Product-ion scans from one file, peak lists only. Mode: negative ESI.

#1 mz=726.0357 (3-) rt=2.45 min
m/z	INTENSITY
158.9230	37
190.3064	22
240.9273	28
280.8569	26
293.1187	19
298.1495	33
301.0107	49
301.0443	25
401.9928	28
529.9431	100
552.5933	24
628.0471	56
812.3829	26
1497.0887	22

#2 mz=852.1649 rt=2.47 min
m/z	INTENSITY
67.9561	19
78.9577	100
92.9269	22
96.9681	45
133.8610	20
270.9553	20
301.0219	77

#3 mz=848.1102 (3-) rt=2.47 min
m/z	INTENSITY
301.0219	46
339.0774	17
346.0537	18
446.5540	14
459.0371	14
708.1191	100
727.3747	17
1320.1648	15
1727.5065	13
2326.0283	15

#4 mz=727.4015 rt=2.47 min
m/z	INTENSITY
78.9576	100
96.9680	14
128.0346	3
134.0454	10
158.9247	11
208.0366	3
272.9578	7
301.0107	3
305.0883	3
328.0464	3
339.0777	11
346.0536	8
381.0916	10
399.1013	2
408.0105	6
461.0511	7

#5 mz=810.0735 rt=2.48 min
m/z	INTENSITY
78.9576	100
92.9269	19
96.9681	27
145.9010	10
193.9629	11
226.9640	11
301.0331	34

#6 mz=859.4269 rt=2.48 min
m/z	INTENSITY
78.9585	72
84.1017	29
87.0798	34
92.9269	43
96.9681	58
127.0512	49
128.0331	53
132.0295	51
301.0107	100
552.5654	42
623.7939	36

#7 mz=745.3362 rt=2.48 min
m/z	INTENSITY
75.0703	15
78.9579	100
92.9269	21
96.9681	33
128.0346	23
130.0616	20
134.0457	21
150.0158	15
167.0439	20
169.0952	18
230.0304	19
279.2619	18
301.0219	54
379.0483	16

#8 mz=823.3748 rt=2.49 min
m/z	INTENSITY
78.9577	100
92.9269	45
94.9242	35
210.1235	36
229.0932	38
301.0107	94
341.1919	33
364.9633	31
381.3483	43
497.2743	61

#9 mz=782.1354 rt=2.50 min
m/z	INTENSITY
78.9578	100
96.9682	66
128.0331	3
134.0461	9
138.9777	3
150.9791	4
158.9252	22
174.9781	2
176.9350	6
192.9893	6
198.0665	3
241.0720	42
242.0755	2
272.9581	5
301.0163	5
337.0968	8
346.0554	8
408.0125	3

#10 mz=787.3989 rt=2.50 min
m/z	INTENSITY
78.9578	100
92.9269	4
96.9682	19
123.0291	4
134.0457	13
144.1127	4
158.9230	12
167.0439	4
229.0932	5
272.9533	9
300.9995	7
338.2413	4
339.0774	5
346.0606	4
404.2170	4
408.0125	9
429.9901	6

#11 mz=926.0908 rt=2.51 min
m/z	INTENSITY
78.9576	100
92.9269	20
96.9681	36
134.0457	50
171.9420	19
301.0107	52
312.1537	18
664.3749	19
698.4269	18

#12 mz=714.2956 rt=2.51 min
m/z	INTENSITY
78.9585	100
96.9681	35
127.0512	31
128.0346	69
134.0457	29
141.0155	47
222.1240	32
252.9927	27
256.0879	29
297.2287	30
301.0331	59

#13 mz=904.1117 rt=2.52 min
m/z	INTENSITY
78.9577	100
96.9681	55
165.9874	15
240.9273	27
301.0107	43
448.0061	17
490.0098	34

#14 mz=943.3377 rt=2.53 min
m/z	INTENSITY
78.9577	100
96.9681	64
128.0331	42
179.2027	36
186.0719	34
300.9995	67
301.0387	70
409.1740	43
418.6933	37
838.6561	41

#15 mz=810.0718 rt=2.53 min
m/z	INTENSITY
78.9579	100
96.9681	22
134.0457	12
264.0930	10
269.8621	11
301.0163	30

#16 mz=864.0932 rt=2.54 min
m/z	INTENSITY
78.9576	100
96.9691	31
99.9731	18
134.0455	98
242.8578	19
301.0051	42
301.0387	36
393.4279	22
506.5809	24

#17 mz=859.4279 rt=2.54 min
m/z	INTENSITY
78.9577	100
92.9269	51
96.9681	53
128.0346	50
136.8256	39
151.0867	35
166.1666	32
301.0051	75
574.0167	39
683.8570	35

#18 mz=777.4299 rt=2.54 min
m/z	INTENSITY
78.9579	100
92.9269	22
93.8580	15
94.9242	16
96.9681	30
116.9433	16
118.0163	17
184.1952	14
212.1025	16
301.0219	47
433.2729	18
493.0397	16
634.0372	17

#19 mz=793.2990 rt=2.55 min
m/z	INTENSITY
67.8822	27
78.9585	100
92.9269	49
96.9691	31
128.0346	63
220.0210	25
301.0107	81

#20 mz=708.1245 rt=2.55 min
m/z	INTENSITY
78.9576	100
92.9269	18
96.0076	11
96.9681	33
128.0331	12
134.0457	23
139.0112	11
234.1140	12
301.0275	45
339.0774	11
585.7843	11
671.6591	11

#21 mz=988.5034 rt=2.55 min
m/z	INTENSITY
78.0290	31
78.9577	100
94.9232	32
96.9681	58
106.1365	27
115.0020	28
128.0346	50
145.0965	75
170.0934	29
240.0784	36
301.0107	97
518.2224	32
567.0966	38
735.2299	34

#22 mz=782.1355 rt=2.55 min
m/z	INTENSITY
78.9577	100
93.9635	2
96.9680	53
128.0346	4
134.0456	13
150.9787	9
158.9248	26
174.9779	9
176.9350	4
178.9739	9
192.9893	7
198.0665	2
223.8973	2
241.0718	29
242.0755	2
272.9533	4
301.0163	7
328.0464	4
337.0955	4
346.0537	5
408.0125	3
426.0265	3
435.0696	2
712.8336	2

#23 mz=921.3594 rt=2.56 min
m/z	INTENSITY
78.9577	99
92.9269	45
96.9681	54
128.0346	100
129.9088	29
134.0457	30
197.1302	39
241.1161	71
255.1447	30
301.0331	51
309.1909	24
377.1462	32
496.1216	28

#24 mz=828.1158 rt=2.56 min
m/z	INTENSITY
78.9576	57
94.9719	9
96.9681	26
128.0346	13
134.0458	100
200.9342	13
280.7306	11
301.0107	29
590.9628	12

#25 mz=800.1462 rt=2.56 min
m/z	INTENSITY
78.9578	100
96.9684	54
128.0331	13
129.0547	10
134.0457	22
150.9791	11
158.9251	24
241.0719	13
300.9995	11
301.0331	24
385.1743	11

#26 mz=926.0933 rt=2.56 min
m/z	INTENSITY
78.9579	100
96.9681	41
134.0460	91
240.9273	16
301.0387	38
312.9485	15
346.0537	18
490.0098	27

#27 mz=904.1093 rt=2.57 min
m/z	INTENSITY
76.0946	11
78.9578	100
96.9691	24
108.9229	12
128.0331	19
134.0474	15
141.9386	12
171.1149	11
250.7697	12
301.0051	26
301.0387	19
328.0528	13
490.0098	46
495.0438	13
495.8251	13

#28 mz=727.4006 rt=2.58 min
m/z	INTENSITY
59.0127	3
59.0790	2
62.9641	3
71.0125	3
78.9578	100
88.0394	5
92.9269	3
96.9682	15
127.0496	6
128.0331	4
134.0457	11
145.0608	4
158.9250	13
208.0366	4
208.1075	4
226.1184	6
272.9581	6
294.1935	3
301.0275	9
312.2070	3
339.0774	10
346.0537	6
357.0846	3
381.0926	7
408.0125	6
453.7721	3
461.0497	5
519.7709	3

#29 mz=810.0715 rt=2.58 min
m/z	INTENSITY
56.9809	10
78.9576	100
92.9269	15
96.9681	25
134.0457	12
167.9514	12
170.9924	11
246.8640	11
301.0163	35
339.0774	11

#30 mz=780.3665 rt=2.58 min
m/z	INTENSITY
78.9580	100
93.0443	25
96.9681	49
113.9919	20
139.1467	20
265.7735	23
300.9995	36
301.0331	52
717.1024	26
748.3948	21

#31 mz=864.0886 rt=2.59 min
m/z	INTENSITY
78.9577	49
96.9681	47
134.0460	100
280.8872	18
300.9939	34
301.0331	54
449.9875	19
816.6503	17
829.4252	17

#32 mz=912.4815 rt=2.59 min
m/z	INTENSITY
78.9577	100
94.9242	25
96.9681	62
113.0711	24
301.0163	92

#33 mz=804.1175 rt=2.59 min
m/z	INTENSITY
78.9577	100
96.9681	19
113.0337	4
128.0346	6
134.0457	10
210.9996	21
240.9233	5
294.9371	5
301.0219	14
312.9482	37
346.0537	19
429.9901	12
448.0048	27
602.8289	4

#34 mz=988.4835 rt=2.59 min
m/z	INTENSITY
78.9577	83
96.9589	34
96.9681	57
115.0033	41
116.0900	36
128.0346	47
139.0868	39
145.0984	59
258.0926	46
301.0275	100
305.6669	34
319.8046	36
329.6790	44
355.1942	43

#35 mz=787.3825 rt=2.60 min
m/z	INTENSITY
77.8879	6
78.9576	100
92.9269	9
96.9681	26
114.0402	6
134.0457	8
158.9230	15
301.0051	24
345.0538	6
355.7050	7
392.3161	8
408.0037	9
434.1844	9
605.6031	8
657.9689	7
781.3589	7

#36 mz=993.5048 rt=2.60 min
m/z	INTENSITY
71.8800	30
78.9585	100
88.0394	40
96.9691	39
129.0547	42
153.1308	30
212.1191	32
300.9995	39
301.0331	71
335.8499	34
340.9553	40
368.2412	38
644.2540	39
721.8675	40
735.5296	38
803.4099	34
906.1736	48

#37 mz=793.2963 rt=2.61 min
m/z	INTENSITY
78.9577	98
79.0678	29
92.9269	38
96.9681	60
128.0346	68
143.8771	30
215.9238	30
301.0275	100
586.1650	34
635.1699	32

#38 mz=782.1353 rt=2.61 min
m/z	INTENSITY
78.9577	100
96.9682	29
134.0458	19
146.9835	2
150.9791	18
158.9250	34
174.9780	11
178.9736	12
192.9885	6
241.0721	15
272.9588	8
301.0219	5
328.0464	4
337.0889	3
346.0537	3
408.0123	6
417.0610	2
426.0170	4
435.0724	7

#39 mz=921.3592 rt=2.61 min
m/z	INTENSITY
75.9096	29
78.9577	100
84.0355	28
96.9691	49
101.9087	30
122.9061	29
128.0346	80
134.0457	39
301.0051	47
317.1808	37
620.6448	31
704.2089	30
730.3321	34

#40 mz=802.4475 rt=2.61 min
m/z	INTENSITY
78.9576	100
96.9589	27
96.9681	42
145.0965	58
241.1643	59
301.0275	66
410.6977	23

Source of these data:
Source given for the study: Rattus norvegicus
Mass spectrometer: Thermo Q Exactive HF-X Orbitrap
This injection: method: negative ion mode, reversed phase HSS T3; chromatography: Reversed phase; ACQUITY UPLC HSS T3 (100 x 2.1mm,1.8um); material: Rat H9C2 cell line
Title: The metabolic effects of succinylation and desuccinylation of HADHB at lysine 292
